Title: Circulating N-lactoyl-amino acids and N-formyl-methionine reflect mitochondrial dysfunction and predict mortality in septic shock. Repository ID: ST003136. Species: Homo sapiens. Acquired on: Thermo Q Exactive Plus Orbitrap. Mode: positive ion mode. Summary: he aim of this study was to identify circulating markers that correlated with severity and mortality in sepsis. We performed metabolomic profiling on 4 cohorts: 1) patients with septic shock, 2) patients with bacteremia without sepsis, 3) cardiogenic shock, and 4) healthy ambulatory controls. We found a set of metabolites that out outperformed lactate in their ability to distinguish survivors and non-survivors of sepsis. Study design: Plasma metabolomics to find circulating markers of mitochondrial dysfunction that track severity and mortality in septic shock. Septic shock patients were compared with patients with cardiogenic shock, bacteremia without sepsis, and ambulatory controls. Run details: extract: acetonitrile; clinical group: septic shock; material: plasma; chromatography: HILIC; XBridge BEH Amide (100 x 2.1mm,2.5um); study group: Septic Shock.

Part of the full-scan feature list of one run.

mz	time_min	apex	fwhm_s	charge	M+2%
151.111	1.41	3.6e5	5	-	-
125.071	1.41	3.1e5	5	-	-
97.040	1.41	2.9e5	7	-	-
74.060	1.43	6.8e5	5	-	-
149.023	1.45	9.3e5	5	-	-
93.070	1.45	5.4e5	5	-	-
118.065	1.45	4.4e5	5	-	-
205.086	1.45	3.0e5	3	-	-
115.075	1.45	1.8e5	7	-	-
141.091	1.45	1.8e5	7	-	-
96.044	1.45	8.4e4	6	-	-
180.102	1.46	1.2e6	6	-	-
90.064	1.46	1.1e6	3	-	-
189.091	1.46	8.7e5	6	-	-
259.110	1.46	7.1e5	3	-	-
268.073	1.46	6.6e5	5	-	-
172.133	1.46	5.4e5	7	-	-
142.123	1.46	5.4e5	7	-	-
295.086	1.46	4.7e5	5	-	-
108.044	1.46	4.4e5	5	-	-
353.207	1.46	4.1e5	3	-	-
99.080	1.46	4.1e5	6	-	-
338.230	1.46	4.0e5	3	-	-
130.086	1.46	3.6e5	6	-	-
279.159	1.46	3.1e5	5	-	-
83.085	1.46	2.7e5	5	-	-
171.149	1.46	2.7e5	108	-	-
155.107	1.46	2.7e5	5	-	-
123.117	1.46	2.4e5	8	-	-
391.284	1.46	2.1e5	11	-	-
93.021	1.46	1.3e5	5	-	-
209.153	1.46	1.1e5	5	-	-
136.076	1.46	1.1e5	7	-	-
790.574	1.48	1.2e6	6	1	-
346.122	1.48	1.1e6	5	1	-
280.100	1.48	9.3e5	6	-	-
830.568	1.48	8.8e5	6	1	-
816.590	1.48	6.2e5	5	-	-
260.086	1.48	4.5e5	5	-	-
92.843	1.48	4.4e5	6	-	-
191.062	1.48	4.2e5	6	-	-
374.196	1.48	4.1e5	6	-	-
198.128	1.48	3.1e5	6	-	-
858.599	1.48	3.0e5	5	-	-
860.616	1.48	2.9e5	5	-	-
270.071	1.48	2.6e5	5	-	-
227.164	1.48	2.5e5	6	-	-
90.287	1.48	2.1e5	8	-	-
141.010	1.48	2.0e5	7	-	-
198.058	1.48	1.9e5	5	-	-
804.553	1.50	1.2e6	6	1	-
820.583	1.50	7.9e5	7	1	-
87.398	1.50	7.8e5	3	-	-
125.000	1.50	6.6e5	5	-	-
89.952	1.50	6.5e5	7	-	-
822.634	1.50	6.3e5	8	1	-
149.117	1.50	6.3e5	7	-	-
363.216	1.50	6.1e5	6	-	-
98.984	1.50	5.9e5	5	-	-
84.394	1.50	5.7e5	7	-	-
342.170	1.50	4.8e5	6	-	-
776.558	1.50	4.4e5	7	1	-
88.288	1.50	3.0e5	6	-	-
840.623	1.50	2.6e5	7	-	-
325.248	1.50	2.3e5	5	-	-
848.652	1.50	2.1e5	9	-	-
86.096	1.50	2.0e5	8	-	-
155.143	1.50	1.6e5	6	-	-
85.173	1.50	1.4e5	6	-	-
257.012	1.52	6.3e5	7	-	-
748.527	1.52	5.8e5	7	1	-
86.726	1.52	4.5e5	7	-	-
513.020	1.52	4.4e5	5	-	-
774.543	1.52	3.2e5	6	-	-
195.639	1.52	2.5e5	6	-	-
824.614	1.52	2.2e5	7	-	-
742.574	1.54	1.1e6	6	1	-
792.552	1.54	7.7e5	8	1	-
294.116	1.54	5.6e5	7	-	-
259.009	1.54	3.9e5	6	-	-
752.557	1.54	3.1e5	8	1	-
778.537	1.54	2.6e5	7	-	-
764.557	1.54	1.9e5	6	-	-
740.555	1.54	1.4e5	6	-	-
617.999	1.56	1.2e6	6	1	-
98.984	1.56	8.2e5	9	-	-
754.539	1.56	7.5e5	6	1	-
394.222	1.56	6.4e5	7	-	-
84.060	1.56	6.4e5	5	-	-
770.566	1.56	6.1e5	7	1	-
766.536	1.56	6.1e5	7	1	-
189.639	1.56	4.2e5	6	-	-
750.543	1.56	4.2e5	9	1	-
816.622	1.56	3.2e5	6	-	-
800.612	1.56	2.5e5	9	-	-
790.539	1.56	1.8e5	6	-	-
189.890	1.56	1.7e5	7	-	-
90.289	1.56	1.6e5	6	-	-
365.098	1.56	1.4e5	5	-	-
85.841	1.56	1.4e5	5	-	-
225.067	1.58	1.1e6	7	-	-
746.567	1.58	1.1e6	8	1	29
746.604	1.58	8.5e5	8	1	-
740.522	1.58	6.9e5	8	1	-
482.175	1.58	6.7e5	6	-	-
706.537	1.58	5.5e5	8	-	-
270.089	1.58	5.3e5	6	-	-
198.021	1.58	5.0e5	8	-	-
84.730	1.58	4.5e5	7	-	-
718.572	1.58	4.0e5	7	1	-
227.065	1.58	3.8e5	7	-	-
742.537	1.58	3.8e5	7	1	-
351.137	1.58	3.6e5	8	-	-
193.143	1.58	3.4e5	6	-	-
138.994	1.58	3.1e5	9	-	-
87.622	1.58	3.1e5	7	-	-
318.051	1.58	2.9e5	9	-	-
431.315	1.58	2.9e5	5	-	-
134.060	1.58	2.3e5	8	-	-
81.393	1.58	2.2e5	5	-	-
162.099	1.58	1.9e5	8	-	-
74.016	1.58	1.8e5	5	-	-
720.552	1.58	1.6e5	5	-	-
716.522	1.60	6.8e5	7	1	-
338.046	1.60	6.5e5	8	-	-
372.084	1.60	4.4e5	5	-	-
195.088	1.60	3.7e5	6	-	-
718.536	1.60	3.6e5	7	-	-
400.076	1.60	3.4e5	5	-	-
340.042	1.60	2.9e5	6	-	-
535.141	1.60	2.2e5	5	-	-
87.734	1.60	1.2e5	7	-	-
758.626	1.62	9.7e5	9	-	-
177.046	1.62	9.4e5	6	-	-
256.073	1.62	8.3e5	6	-	-
776.579	1.62	8.0e5	5	1	-
205.041	1.62	8.0e5	6	-	-
798.563	1.62	7.9e5	7	1	-
223.052	1.62	7.8e5	7	-	-
284.331	1.62	6.8e5	5	-	-
222.068	1.62	6.0e5	8	-	-
292.142	1.62	5.1e5	6	-	-
332.331	1.62	4.5e5	3	-	-
806.341	1.62	4.4e5	5	-	-
151.075	1.62	4.3e5	6	-	-
296.094	1.62	4.3e5	8	-	-
256.300	1.62	3.6e5	6	-	-
241.076	1.62	3.6e5	6	-	-
298.347	1.62	3.5e5	5	-	-
115.054	1.62	3.5e5	7	-	-
304.300	1.62	3.0e5	5	-	-
308.050	1.62	2.6e5	6	-	-
224.065	1.62	2.4e5	7	-	-
329.232	1.62	2.4e5	5	-	-
153.028	1.62	2.2e5	7	-	-
237.148	1.62	2.0e5	6	-	-
193.122	1.62	1.9e5	8	-	-
143.107	1.62	1.8e5	5	-	-
84.505	1.62	1.7e5	13	-	-
165.091	1.62	1.6e5	8	-	-
805.619	1.62	1.6e5	5	-	-
142.078	1.62	1.6e5	6	-	-
116.062	1.62	1.4e5	7	-	-
111.044	1.62	1.4e5	6	-	-
362.117	1.62	8.9e4	9	-	-
322.095	1.64	1.1e6	6	1	-
731.605	1.64	1.0e6	6	1	-
472.217	1.64	9.1e5	5	-	-
673.527	1.64	7.1e5	5	1	-
727.574	1.64	6.9e5	5	-	-
785.648	1.64	6.9e5	6	1	-
757.621	1.64	6.8e5	5	-	-
398.326	1.64	6.5e5	5	-	-
214.089	1.64	5.6e5	7	-	-
428.374	1.64	5.6e5	5	-	-
78.173	1.64	5.3e5	3	-	-
783.634	1.64	5.1e5	3	-	-
813.680	1.64	5.0e5	9	1	-
252.053	1.64	3.6e5	12	-	-
77.949	1.64	3.4e5	3	-	-
86.096	1.64	3.3e5	10	-	-
809.648	1.64	3.3e5	6	-	-
89.549	1.64	3.3e5	6	-	-
380.183	1.64	3.2e5	6	-	-
396.311	1.64	2.9e5	5	-	-
904.589	1.64	2.8e5	3	-	-
238.063	1.64	2.8e5	3	-	-
179.043	1.64	2.7e5	6	-	-
225.049	1.64	2.6e5	12	-	-
422.326	1.64	2.5e5	5	-	-
343.177	1.64	2.2e5	8	-	-
717.589	1.64	2.2e5	5	-	-
807.635	1.64	2.0e5	6	-	-
190.086	1.64	1.9e5	6	-	-
456.368	1.64	1.8e5	5	-	-
78.285	1.64	1.6e5	6	-	-
720.587	1.64	1.6e5	9	-	-
725.558	1.64	1.5e5	5	-	-
179.107	1.64	1.0e5	17	-	-
164.070	1.64	9.0e4	16	-	-
